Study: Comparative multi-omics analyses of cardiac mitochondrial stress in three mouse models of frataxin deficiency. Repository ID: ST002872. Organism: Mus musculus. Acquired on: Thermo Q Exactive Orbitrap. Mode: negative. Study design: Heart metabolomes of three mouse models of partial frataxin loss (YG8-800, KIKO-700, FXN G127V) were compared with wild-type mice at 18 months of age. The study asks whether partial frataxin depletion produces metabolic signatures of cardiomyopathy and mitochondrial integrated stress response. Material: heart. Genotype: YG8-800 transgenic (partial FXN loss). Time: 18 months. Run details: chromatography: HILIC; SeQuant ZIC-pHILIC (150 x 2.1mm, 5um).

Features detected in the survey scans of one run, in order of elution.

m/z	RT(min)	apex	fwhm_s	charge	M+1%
239.016	6.43	2.2e4	9	-	-
336.993	6.43	2.2e4	10	-	-
602.311	6.45	1.5e5	24	1	35
243.160	6.45	3.9e4	11	-	-
213.088	6.45	3.3e4	12	-	-
135.895	6.45	2.6e4	13	-	-
136.015	6.45	2.4e4	243	-	-
112.015	6.49	4.8e4	52	-	-
168.005	6.51	8.5e4	5	-	-
447.034	6.51	3.7e4	39	-	-
141.011	6.51	3.3e4	13	-	-
119.030	6.51	2.9e4	72	-	-
258.146	6.51	2.9e4	21	-	-
114.936	6.54	1.0e5	9	-	-
387.026	6.56	3.6e4	38	-	-
275.088	6.58	1.6e5	12	1	10
365.031	6.58	6.6e4	50	1	19
143.991	6.60	1.2e5	30	-	-
187.109	6.60	5.4e4	13	-	-
226.083	6.60	2.6e4	12	-	-
410.987	6.60	2.4e4	36	-	-
283.028	6.65	1.1e5	98	1	17
352.104	6.65	6.8e4	105	-	-
176.981	6.65	2.4e4	117	-	-
168.005	6.67	8.1e4	5	-	-
253.093	6.69	9.6e4	11	-	-
194.906	6.69	9.1e4	36	-	-
167.046	6.69	8.0e4	37	-	-
262.955	6.69	3.1e4	110	-	-
600.296	6.72	2.7e4	21	-	-
173.082	6.76	7.5e4	17	-	-
194.049	6.76	6.7e4	12	-	-
272.125	6.76	3.0e4	11	-	-
125.900	6.76	2.8e4	30	-	-
328.078	6.76	2.2e4	9	-	-
246.074	6.78	2.2e5	14	1	12
249.049	6.78	1.6e5	13	1	9
222.030	6.78	7.2e4	14	-	-
147.045	6.78	6.7e4	12	-	-
351.132	6.78	5.6e4	9	-	-
204.064	6.78	4.6e4	13	-	-
172.098	6.78	4.1e4	14	-	-
388.086	6.78	3.7e4	9	-	-
306.083	6.78	3.7e4	12	-	-
224.027	6.78	2.2e4	9	-	-
122.025	6.80	1.7e5	20	1	7
114.936	6.80	1.1e5	76	-	-
109.000	6.80	4.3e4	17	-	-
269.026	6.82	2.3e4	27	-	-
103.004	6.85	6.1e4	13	-	-
208.934	6.87	3.6e4	19	-	-
200.002	6.87	2.9e4	13	-	-
149.989	6.89	4.8e4	35	-	-
146.082	6.89	4.2e4	14	-	-
171.030	6.89	2.3e4	325	-	-
163.018	6.91	6.4e4	9	-	-
242.007	6.93	5.9e4	37	-	-
168.041	6.93	2.5e4	206	-	-
180.016	6.93	2.3e4	8	-	-
347.033	6.93	2.2e4	8	-	-
201.088	6.95	1.8e5	10	-	-
186.077	6.95	4.8e4	10	-	-
320.088	6.95	2.6e4	18	-	-
127.040	6.97	1.8e5	15	-	-
217.083	6.97	6.7e4	9	-	-
187.061	6.97	5.1e4	27	-	-
238.108	6.97	3.2e4	20	-	-
201.077	6.97	2.7e4	61	-	-
261.072	6.97	2.1e4	5	-	-
344.132	6.99	2.1e5	18	1	15
142.996	6.99	6.2e4	21	-	-
547.248	6.99	6.0e4	11	-	-
224.056	6.99	4.6e4	11	-	-
549.227	6.99	4.0e4	13	-	-
302.136	6.99	4.0e4	10	-	-
130.081	6.99	3.9e4	9	-	-
138.031	6.99	3.2e4	110	-	-
157.062	6.99	2.7e4	18	-	-
134.074	6.99	2.7e4	10	-	-
571.209	6.99	2.4e4	13	-	-
88.012	6.99	2.2e4	44	-	-
218.140	7.01	2.3e5	11	1	11
237.124	7.01	2.1e5	16	-	-
213.124	7.01	1.7e5	14	1	12
124.999	7.01	1.1e5	328	-	-
94.980	7.01	1.1e5	18	-	-
465.245	7.01	6.7e4	11	-	-
226.075	7.01	5.9e4	10	-	-
670.340	7.01	5.7e4	9	-	-
149.988	7.01	5.7e4	123	-	-
284.111	7.01	5.0e4	15	-	-
752.342	7.01	4.5e4	10	-	-
172.025	7.01	4.5e4	119	-	-
244.130	7.01	3.6e4	10	-	-
185.045	7.01	3.3e4	29	-	-
272.098	7.01	3.2e4	43	-	-
133.014	7.01	3.2e4	21	-	-
188.020	7.01	3.1e4	30	-	-
343.114	7.01	3.0e4	7	-	-
119.031	7.01	2.8e4	25	-	-
